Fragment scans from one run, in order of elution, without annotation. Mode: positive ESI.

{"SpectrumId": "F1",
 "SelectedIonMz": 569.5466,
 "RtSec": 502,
 "m_z": [569.5458,567.2810,563.9239,563.4047,554.3616,552.5234,365.1389,344.2424,341.1801,338.1013,337.0990,336.6598,335.8067,303.2941,286.9693,285.2820,282.2834,270.0822,268.2718,267.2730,254.1158,250.8524,233.0727,232.1903,230.0805,218.1110,199.9120,178.1247,176.1164,170.0742,157.9987,134.0902,124.0829,103.0835,101.0408,95.0838],
 "ab": [39,60,39,41,48,35,35,62,42,35,100,44,53,50,36,86,58,47,36,50,61,51,40,69,40,36,49,42,50,52,41,60,56,51,53,42]}

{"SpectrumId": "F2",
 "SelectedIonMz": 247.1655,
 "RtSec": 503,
 "m_z": [207.0873,205.1122,201.1649,194.9368,186.1199,172.0948,151.0616,125.0909,124.0886,109.0290,101.0609,94.9481],
 "ab": [23,22,31,4,24,100,45,65,64,37,90,4]}

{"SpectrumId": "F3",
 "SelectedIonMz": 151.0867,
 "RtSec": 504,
 "m_z": [151.0863,135.0520,124.0829,110.0861],
 "ab": [87,89,100,84]}

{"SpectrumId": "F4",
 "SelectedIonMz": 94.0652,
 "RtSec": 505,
 "m_z": [94.0642],
 "ab": [100]}

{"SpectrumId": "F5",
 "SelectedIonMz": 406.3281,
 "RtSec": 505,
 "m_z": [406.3285,404.3128,404.2169,403.2820,389.3344,386.3472,377.7822,365.3465,365.1337,363.3049,362.3448,361.3067,360.3550,360.3152,341.0627,337.0905,321.1314,288.1156,253.0931,243.1255,242.2428,227.1405,226.9428,224.0856,221.1744,211.2394,206.0558,174.0906,173.1109,136.0752,124.0807,118.0651],
 "ab": [100,8,8,9,13,10,14,9,12,7,11,10,10,10,12,9,12,16,12,12,14,10,15,18,18,12,14,14,22,18,7,15]}

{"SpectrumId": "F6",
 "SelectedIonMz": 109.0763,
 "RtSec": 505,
 "m_z": [109.0752,95.6041],
 "ab": [100,3]}

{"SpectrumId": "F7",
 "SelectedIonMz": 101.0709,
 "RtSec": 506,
 "m_z": [101.0708,90.5257,90.1005],
 "ab": [100,49,37]}

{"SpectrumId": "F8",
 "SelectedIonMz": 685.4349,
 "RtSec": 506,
 "m_z": [685.4320,682.6843,672.7004,666.6139,639.1775,637.4044,594.2498,593.5376,525.4725,515.9047,491.3444,438.7077,403.2981,382.0412,373.2784,355.2855,353.2885,348.4161,342.3050,340.1345,286.9290,286.2155,284.8515,271.1092,261.8243,257.1867,250.1791,222.0901,221.1223,214.1215,204.1453,200.8634,190.9024,160.0924,153.0868,109.0726],
 "ab": [100,25,28,22,27,25,28,23,29,20,39,22,23,26,24,20,54,25,27,23,24,34,21,28,34,23,23,21,22,24,27,21,22,27,23,29]}

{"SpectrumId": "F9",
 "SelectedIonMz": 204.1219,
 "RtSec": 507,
 "m_z": [204.1226,187.1113,186.1254,183.9644,174.0749,164.0051,163.0984,162.0985,154.9200,147.1192,146.0697,144.0988,144.0821,141.0790,140.9774,136.0776,130.0848,101.0582,87.0458],
 "ab": [100,17,11,2,15,15,17,20,2,13,20,11,13,21,16,24,18,35,22]}

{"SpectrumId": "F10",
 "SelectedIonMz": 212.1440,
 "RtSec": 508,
 "m_z": [212.1464,172.1157,170.0950,169.0930,165.0073,153.1040,149.9153,130.0843,105.0326,99.0245,92.0472],
 "ab": [100,15,14,22,7,17,5,44,24,2,21]}

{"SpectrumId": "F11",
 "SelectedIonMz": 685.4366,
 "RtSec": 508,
 "m_z": [685.4277,683.6924,683.4585,681.1838,680.1723,679.7575,668.9721,654.2798,649.1332,573.4159,563.8061,538.8971,516.6274,465.2192,463.8951,453.3318,451.2642,421.0370,405.3850,404.2809,377.6935,368.3435,354.3305,353.2759,300.8271,279.0095,268.1156,266.1594,255.1438,244.1497,197.1025,190.1121,184.8905,175.1337,109.0996,97.1030],
 "ab": [100,24,49,17,17,54,34,19,34,22,28,19,17,20,35,24,31,28,21,18,16,28,34,23,49,27,27,36,30,49,32,34,35,38,36,37]}

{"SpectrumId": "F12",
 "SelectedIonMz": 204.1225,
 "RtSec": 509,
 "m_z": [204.1243,189.0662,188.0997,187.7998,187.1057,184.9850,181.9823,171.0894,162.9729,162.1009,161.9744,148.1014,148.0943,148.0864,144.1011,136.9788,130.0847,122.0735,101.0588,87.0413],
 "ab": [100,8,14,22,10,8,14,7,24,3,22,23,8,17,15,18,12,20,4,18]}

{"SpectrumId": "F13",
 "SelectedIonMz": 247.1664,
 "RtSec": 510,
 "m_z": [229.0170,219.1663,216.0808,213.1130,213.0346,211.9739,203.0841,189.0552,186.1127,184.1072,182.9168,173.0951,172.1012,169.1135,129.9600,125.0815,124.0860,122.0669,107.9677,87.0450],
 "ab": [25,25,24,28,37,3,17,27,66,21,37,10,27,30,30,30,100,31,44,11]}

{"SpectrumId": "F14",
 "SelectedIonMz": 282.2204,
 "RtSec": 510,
 "m_z": [282.2175,279.9333,267.1689,264.1261,259.9134,259.2023,243.0169,240.2755,240.1554,239.7550,234.2396,211.1353,210.1282,200.1397,189.1646,187.1138,187.0703,186.1127,183.2073,110.8823,85.0990,82.9431],
 "ab": [100,23,30,35,36,4,27,30,30,4,4,44,52,43,32,22,20,32,33,25,42,10]}

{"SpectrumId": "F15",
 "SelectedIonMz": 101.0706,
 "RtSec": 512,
 "m_z": [101.5091,101.1888,101.0708],
 "ab": [9,9,100]}

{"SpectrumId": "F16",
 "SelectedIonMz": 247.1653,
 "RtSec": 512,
 "m_z": [247.1662,210.1053,207.9896,207.1217,207.1017,206.1215,206.0644,204.1879,198.0946,190.0928,188.1107,188.0861,187.9171,187.0977,186.1123,179.1558,174.1064,172.0986,165.1145,162.9070,160.0672,148.0892,147.1096,136.0729,130.0893,124.0871,107.9687,87.0439,80.9472],
 "ab": [82,50,44,29,43,34,26,37,38,28,14,40,4,11,100,30,31,43,41,31,33,43,54,25,42,100,42,64,33]}

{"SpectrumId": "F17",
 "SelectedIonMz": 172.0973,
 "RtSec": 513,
 "m_z": [169.0388,155.9761,129.0619,112.0980,87.0408],
 "ab": [46,92,90,79,100]}

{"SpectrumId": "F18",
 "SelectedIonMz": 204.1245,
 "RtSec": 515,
 "m_z": [204.1230,188.0780,187.1004,186.2176,179.0946,177.1099,162.9121,162.8334,159.0927,148.0854,135.9524,102.0647,101.0579,99.9665,99.0562,87.0432,78.9721],
 "ab": [100,21,13,14,24,19,25,29,19,17,18,16,42,19,15,22,23]}

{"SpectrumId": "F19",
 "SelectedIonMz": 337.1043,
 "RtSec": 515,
 "m_z": [337.1036,335.1728,321.3163,319.2885,309.8875,305.1099,303.3426,292.2406,282.2726,280.1364,268.1176,264.1618,257.2568,256.2628,255.1723,252.9730,252.2620,229.1616,222.2204,221.0749,213.2060,210.2148,198.1813,187.0976,184.8932,163.1507,156.1398,151.1569,150.1442,149.1378,139.1163,123.1148,111.1178,97.1010,89.0618,80.9472],
 "ab": [100,7,7,5,4,5,5,6,4,4,12,5,4,4,5,5,4,4,4,6,4,4,6,4,4,5,4,6,4,5,5,4,6,5,5,5]}

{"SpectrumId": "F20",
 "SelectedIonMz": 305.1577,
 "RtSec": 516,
 "m_z": [305.1576,303.2076,303.1744,303.1431,287.1647,264.0907,249.1298,245.0763,238.9246,235.1718,229.0924,224.0975,218.9251,214.0923,189.2358,184.8905,176.9882,167.0438,107.9666],
 "ab": [100,9,14,28,16,19,16,16,19,18,14,2,12,18,16,14,17,16,14]}

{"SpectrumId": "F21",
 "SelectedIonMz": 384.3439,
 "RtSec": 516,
 "m_z": [382.4414,382.3909,382.3520,382.3170,382.2315,366.3581,359.2199,345.2909,339.3428,339.2915,338.7022,338.4132,338.3403,337.3278,325.9234,322.3118,321.3203,320.3801,320.3297,297.2891,284.2812,269.2138,268.2653,267.1560,195.1867,194.1880,189.0717,177.1628,174.0985,167.1492,166.1554,157.1451,141.1710,133.0929,128.1104,97.0990],
 "ab": [40,44,52,41,34,67,56,46,34,54,57,36,100,41,47,36,49,72,91,34,49,56,50,49,47,37,43,66,42,60,56,78,34,58,78,60]}

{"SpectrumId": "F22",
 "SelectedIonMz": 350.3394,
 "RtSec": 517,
 "m_z": [350.3419,322.3370,321.3098,316.3115,305.2746,304.3132,294.1438,293.1898,291.1712,279.2388,248.0891,220.8888,212.0928,211.1759,198.1423,194.1217,182.0012,181.0529,158.9599,153.1287,149.1349,144.0630,130.0803,123.9413],
 "ab": [100,33,28,18,17,19,20,13,27,18,19,11,26,24,27,7,22,17,30,26,20,19,18,19]}

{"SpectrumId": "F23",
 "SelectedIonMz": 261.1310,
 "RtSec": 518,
 "m_z": [261.1308,259.1161,256.1642,244.1652,204.1391,203.0956,184.0939,183.2317,179.0973,177.1179,172.1053,170.0820,157.0978,138.1005],
 "ab": [100,9,6,6,10,7,7,11,9,6,10,9,7,3]}

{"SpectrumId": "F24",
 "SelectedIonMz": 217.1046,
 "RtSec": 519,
 "m_z": [217.1053,203.1154,202.1023,202.0825,176.9538,176.1165,172.0967,159.0676,158.0787,158.0537,120.0523,101.0589,87.0451,80.9490],
 "ab": [100,18,5,12,14,23,30,20,17,15,18,15,17,17]}

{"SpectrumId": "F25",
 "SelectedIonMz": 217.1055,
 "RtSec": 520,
 "m_z": [217.1069,176.1152,174.0959,173.1057,163.0796,160.1150,160.0445,158.0787,151.9377,147.1023,135.0728,124.0873,87.0432,76.9916],
 "ab": [100,14,14,9,17,14,9,12,8,8,13,8,17,1]}

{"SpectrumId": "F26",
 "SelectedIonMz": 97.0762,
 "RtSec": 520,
 "m_z": [97.0766,93.9588],
 "ab": [100,4]}

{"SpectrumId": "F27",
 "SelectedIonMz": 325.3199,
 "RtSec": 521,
 "m_z": [325.3217,323.2511,323.1939,320.7573,303.2906,286.2756,285.2791,285.1635,284.2900,282.1331,273.1819,268.1024,267.2653,267.2079,265.2583,255.9509,255.7760,253.1690,244.9050,242.9054,225.1910,224.1390,215.1466,200.0694,181.1250,174.9337,172.0921,158.9650,132.9874,121.9856,114.0938,111.0792,109.1058,103.0754,90.9764,81.0653],
 "ab": [79,54,46,60,45,52,100,36,34,64,29,40,54,51,50,16,21,35,35,17,57,33,49,53,51,21,46,41,58,74,31,70,65,53,64,14]}

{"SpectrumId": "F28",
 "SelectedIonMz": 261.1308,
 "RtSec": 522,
 "m_z": [261.1297,259.1737,253.1185,243.1004,242.1252,232.1472,229.8122,228.1545,219.0987,218.1110,210.2552,206.1928,206.1728,201.1085,186.1145,177.1152,153.1261],
 "ab": [100,8,8,11,9,10,8,8,5,13,7,2,11,12,15,10,7]}

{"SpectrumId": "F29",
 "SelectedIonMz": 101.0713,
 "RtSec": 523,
 "m_z": [101.0711,84.0422],
 "ab": [100,19]}

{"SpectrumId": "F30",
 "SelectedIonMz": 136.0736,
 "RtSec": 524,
 "m_z": [120.0523,116.9745,109.0768,94.0630],
 "ab": [79,47,100,62]}

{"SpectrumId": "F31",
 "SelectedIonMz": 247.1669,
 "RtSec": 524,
 "m_z": [235.9012,229.0985,219.1224,207.1161,206.1444,202.1362,187.1168,186.1136,172.1862,172.0994,167.1159,136.0847,136.0683,133.0770,125.0705,124.0897,107.9666,107.0596,103.0796],
 "ab": [16,27,30,30,41,45,34,70,16,54,40,40,43,36,34,100,9,28,30]}

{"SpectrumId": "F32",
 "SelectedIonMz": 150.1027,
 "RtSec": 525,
 "m_z": [150.1034,109.0725,92.0454,91.0561,90.9765],
 "ab": [100,34,6,21,19]}

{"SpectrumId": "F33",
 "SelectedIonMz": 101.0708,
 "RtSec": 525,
 "m_z": [101.0698,77.9927],
 "ab": [100,34]}

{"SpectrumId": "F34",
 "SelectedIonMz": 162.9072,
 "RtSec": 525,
 "m_z": [162.9056,136.0868,129.9737,123.9700,120.0392,116.9508,107.0719],
 "ab": [100,13,20,28,30,24,25]}

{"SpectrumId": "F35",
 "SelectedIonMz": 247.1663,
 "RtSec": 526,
 "m_z": [247.1656,232.1176,231.0707,218.1140,206.1267,205.1464,203.1550,187.1112,186.1091,175.0836,173.0821,172.0948,164.0866,162.9019,161.0194,158.0962,136.0775,130.0825,124.0867,87.0469],
 "ab": [18,21,8,18,18,14,26,21,21,27,26,26,24,8,6,26,15,23,100,25]}

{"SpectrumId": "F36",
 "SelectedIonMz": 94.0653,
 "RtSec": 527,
 "m_z": [94.0668,89.6896],
 "ab": [100,47]}

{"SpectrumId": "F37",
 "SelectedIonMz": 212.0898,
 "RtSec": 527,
 "m_z": [197.9268,196.1184,184.0804,171.1156,170.0898,169.0930,165.1682,151.0714,150.0614,149.0596,135.1052,131.0936,130.1075,130.0872],
 "ab": [41,46,46,38,75,36,49,100,49,78,61,59,70,61]}

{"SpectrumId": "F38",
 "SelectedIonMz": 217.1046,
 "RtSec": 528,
 "m_z": [217.1060,215.0887,176.0982,175.0944,160.0900,159.0954,158.0964,158.0764,157.0717,134.0743,100.0024,92.1027,90.9746],
 "ab": [100,22,22,20,13,35,22,20,19,21,30,17,29]}

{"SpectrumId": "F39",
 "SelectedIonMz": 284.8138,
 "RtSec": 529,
 "m_z": [283.2227,283.1798,283.1393,283.1122,265.1389,249.2776,249.1772,244.1530,242.8624,216.9237,211.1414,205.1837,184.1076,177.0757,130.0645,95.0820],
 "ab": [40,56,24,25,38,41,29,33,34,100,39,31,41,28,18,37]}

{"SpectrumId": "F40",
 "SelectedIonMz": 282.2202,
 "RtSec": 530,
 "m_z": [282.2198,255.1219,242.1535,241.0255,240.0912,209.0694,208.0989,201.1455,201.0947,200.1256,197.1167,186.1132,181.0076,171.0924,168.0581,162.1443,139.1400,125.0951,106.0294,101.0612,99.0444],
 "ab": [100,15,11,17,14,7,30,6,22,31,15,11,15,24,5,17,15,14,13,20,20]}

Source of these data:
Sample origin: Homo sapiens
Mass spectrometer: maXis (Bruker Daltonics maXis series)
Preparation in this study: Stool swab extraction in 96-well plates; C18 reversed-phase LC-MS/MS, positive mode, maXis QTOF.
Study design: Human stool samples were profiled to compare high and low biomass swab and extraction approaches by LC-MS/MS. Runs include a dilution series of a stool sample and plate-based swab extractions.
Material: human stool
Dataset: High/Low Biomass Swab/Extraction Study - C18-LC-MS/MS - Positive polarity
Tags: HighBiomass, LowBiomass
Repository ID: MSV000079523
